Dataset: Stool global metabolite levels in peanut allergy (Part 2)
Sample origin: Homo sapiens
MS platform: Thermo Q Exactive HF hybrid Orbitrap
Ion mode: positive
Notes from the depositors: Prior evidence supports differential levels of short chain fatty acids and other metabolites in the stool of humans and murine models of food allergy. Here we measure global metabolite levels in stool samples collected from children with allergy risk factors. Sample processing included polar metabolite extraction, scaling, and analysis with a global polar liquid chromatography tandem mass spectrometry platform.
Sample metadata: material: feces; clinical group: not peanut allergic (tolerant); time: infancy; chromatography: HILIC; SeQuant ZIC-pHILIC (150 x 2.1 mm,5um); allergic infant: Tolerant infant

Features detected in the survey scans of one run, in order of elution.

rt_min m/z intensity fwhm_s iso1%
9.09 118.0635 2.0e6 5 7
9.09 130.1132 1.6e6 18 -
9.09 339.1749 1.6e6 17 17
9.12 118.0867 4.3e8 17 6
9.12 72.0816 2.8e7 15 3
9.15 124.1004 1.4e7 14 -
9.15 118.0638 2.4e6 13 -
9.17 262.1407 1.8e6 8 11
9.17 247.1109 1.6e6 14 19
9.17 262.1388 1.4e6 11 14
9.20 246.1086 7.1e7 15 3
9.20 250.1400 1.5e7 8 4
9.20 118.1103 2.0e6 17 -
9.20 146.0816 1.4e6 11 -
9.20 133.0885 1.4e6 12 -
9.20 217.1556 1.1e6 14 -
9.22 133.0610 2.7e8 12 4
9.22 115.0508 7.4e7 11 2
9.22 90.0556 1.8e7 12 1
9.22 155.0430 1.3e7 9 2
9.22 116.0486 2.1e6 8 -
9.22 265.1153 1.2e6 8 -
9.22 134.0583 9.8e5 10 -
9.25 116.0480 2.8e6 6 -
9.25 265.1131 1.4e6 9 -
9.25 133.0327 1.3e6 11 -
9.28 116.0941 3.8e6 7 -
9.28 133.0893 1.0e6 12 -
9.30 248.1242 1.9e7 9 3
9.30 116.0490 4.0e6 7 -
9.37 116.0481 5.9e6 7 -
9.39 203.1393 2.1e7 15 3
9.39 231.1342 1.4e7 12 5
9.39 116.0936 5.6e6 10 8
9.42 116.0493 5.2e6 8 8
9.42 117.0683 2.8e6 21 10
9.44 116.0711 1.1e9 21 7
9.44 122.0847 3.1e7 19 -
9.44 70.0660 2.2e7 19 3
9.44 115.7743 1.2e6 12 -
9.47 116.0934 5.0e6 11 -
9.47 116.0945 3.1e6 9 -
9.50 116.0485 5.3e6 11 8
9.55 286.1279 3.2e6 14 10
9.55 116.0931 2.9e6 6 -
9.55 170.0929 1.1e6 15 -
9.58 241.1551 7.1e6 12 6
9.58 286.1291 3.8e6 12 9
9.58 337.1615 1.9e6 32 10
9.60 337.1595 2.1e6 31 9
9.63 182.0816 5.2e6 13 4
9.65 160.0972 3.9e6 14 5
9.65 192.1088 2.7e6 11 -
9.72 146.0817 1.3e7 11 3
9.72 256.0817 7.8e6 12 4
9.72 116.0493 1.1e6 9 -
9.72 124.0398 1.0e6 14 -
9.74 212.0954 1.2e7 12 3
9.74 104.0712 1.2e6 16 -
9.74 174.0767 1.1e6 8 -
9.74 169.0976 9.2e5 18 11
9.76 204.0869 4.8e7 14 3
9.76 222.0974 3.2e7 13 2
9.76 229.1549 2.5e7 12 4
9.76 244.0794 1.8e7 12 2
9.76 186.0765 5.8e6 9 4
9.76 138.0553 4.1e6 10 5
9.76 465.1681 1.8e6 19 12
9.76 116.0483 1.2e6 8 -
9.79 189.1236 5.3e7 12 4
9.79 146.1490 1.8e6 8 -
9.79 164.0921 1.8e6 11 -
9.85 146.0856 3.8e6 8 -
9.85 465.1709 1.7e6 18 13
9.87 162.1126 2.6e7 16 3
9.90 148.0425 2.2e6 19 -
9.92 147.1209 1.4e8 10 2
9.92 212.0958 1.9e6 8 -
9.96 160.1335 3.8e6 16 4
9.98 146.5387 1.2e6 16 -
10.00 146.1177 1.6e9 21 9
10.00 87.0447 2.8e6 14 -
10.02 145.6987 1.6e6 16 -
10.05 146.0855 7.7e6 8 10
10.08 166.0535 2.2e7 15 3
10.11 175.1080 2.4e7 13 3
10.11 190.1077 2.0e6 11 12
10.11 173.1652 1.9e6 24 7
10.13 256.0817 6.0e7 18 3
10.16 134.0814 2.4e7 14 2
10.16 192.0870 3.3e6 11 3
10.16 146.1504 2.1e6 9 -
10.16 146.0828 2.1e6 16 -
10.16 147.0224 1.3e6 13 -
10.19 124.0397 7.7e6 15 -
10.21 204.0870 2.3e7 16 3
10.21 148.0969 2.0e7 16 4
10.21 257.0845 2.6e6 14 9
10.23 104.0712 1.8e8 16 5
10.23 130.0868 1.0e6 16 -
10.26 104.0523 9.4e5 13 -
10.28 104.0905 9.2e5 7 -
10.30 131.0456 1.2e6 11 -
10.32 212.0954 1.5e7 59 2
10.35 140.0346 2.8e6 13 3
10.35 168.0772 1.3e6 13 6
10.35 130.1596 1.0e6 13 -
10.37 234.0977 1.4e6 11 6
10.40 114.0919 1.0e6 22 3
10.42 189.1237 8.1e6 12 2
10.42 205.0688 3.6e6 11 2
10.48 224.1132 1.6e7 28 3
10.48 176.0921 9.0e6 15 3
10.48 310.1136 8.8e6 12 3
10.53 90.0557 6.4e7 17 4
10.62 351.1588 1.0e7 17 4
10.62 206.1028 1.9e6 18 -
10.62 260.1609 1.8e6 10 5
10.70 169.0587 1.4e7 14 2
10.70 203.1394 9.2e6 15 4
10.70 293.1707 1.8e6 36 -
10.72 147.0767 1.1e7 14 3
10.72 129.0662 9.8e6 14 2
10.72 205.1187 4.7e6 13 3
10.72 132.1024 1.6e6 54 3
10.72 234.0775 1.5e6 13 -
10.72 89.1081 1.3e6 27 -
10.75 235.1809 2.0e6 32 -
10.75 162.1129 2.0e6 20 -
10.77 228.0846 2.8e6 11 3
10.79 187.0580 2.2e7 14 3
10.79 182.1027 7.1e6 17 2
10.79 286.1400 5.4e6 11 5
10.79 180.0872 1.1e6 18 3
10.85 236.1131 1.4e6 15 5
10.88 203.0529 1.6e7 20 2
10.90 120.0659 1.5e8 14 5
10.90 102.0555 1.4e7 14 2
10.90 74.0608 3.7e6 14 1
10.92 125.0763 7.3e6 12 -
10.95 178.0591 1.4e6 12 -
10.97 156.0770 3.2e7 16 4
10.97 165.0883 3.0e7 16 -
10.97 132.0658 1.1e7 12 2
10.97 187.0703 1.4e6 10 -
10.97 235.1807 1.2e6 20 -
10.97 198.0977 1.2e6 20 -
10.97 229.1300 1.2e6 15 -
10.97 110.0718 1.0e6 12 -
10.97 210.0800 9.3e5 15 10
11.00 118.0868 2.6e6 56 3
11.03 100.0763 1.9e6 18 -
11.03 192.0870 9.3e5 16 -
11.05 186.0740 1.3e7 16 2
11.05 146.0815 6.4e6 34 2
11.05 258.1105 6.3e6 10 5
11.05 128.0710 1.8e6 12 5
11.07 164.0920 2.9e8 18 7
11.07 337.1092 1.1e6 17 12
11.10 164.1301 1.3e6 7 6
11.12 132.0771 3.4e6 10 -
11.12 90.0709 1.2e6 7 -
11.14 264.1193 3.0e8 18 10
11.14 90.0404 1.6e6 5 3
11.14 164.0546 1.0e6 12 -
11.17 264.0427 1.0e6 13 12
11.21 90.0557 2.6e8 17 0
11.21 91.0589 1.1e7 16 8
11.21 266.1242 1.4e6 10 16
11.21 230.0951 1.1e6 9 17
11.23 94.0627 2.3e6 15 -
11.23 83.0611 9.8e5 88 -
11.25 129.0662 1.8e7 16 2
11.25 90.0713 1.5e6 15 -
11.25 230.0964 1.4e6 15 8
11.30 90.0402 1.7e6 9 -
11.30 229.1302 9.9e5 15 8
11.32 217.1301 2.5e6 13 4
11.32 134.0816 1.8e6 16 -
11.32 235.1808 1.4e6 24 -
11.34 148.0606 3.1e7 15 2
11.34 215.0701 2.0e6 8 -
11.34 244.2024 1.3e6 23 -
11.41 190.0713 2.6e7 15 3
11.41 132.0660 2.8e6 16 2
11.43 126.0223 7.3e7 17 1
11.43 167.0490 1.4e6 11 -
11.46 143.0489 4.7e6 14 1
11.46 148.0044 2.6e6 16 1
11.46 251.0373 2.0e6 10 -
11.46 367.1488 9.9e5 17 22
11.46 367.1512 9.9e5 16 22
11.48 130.0502 8.7e6 23 -
11.50 147.0767 3.0e7 15 3
11.50 189.1237 2.8e7 16 4
11.50 256.0932 1.5e6 11 6
11.50 235.1809 1.5e6 31 -
11.53 132.1024 1.4e6 20 -
11.55 225.1236 1.7e7 13 4
11.55 148.0970 9.0e6 14 3
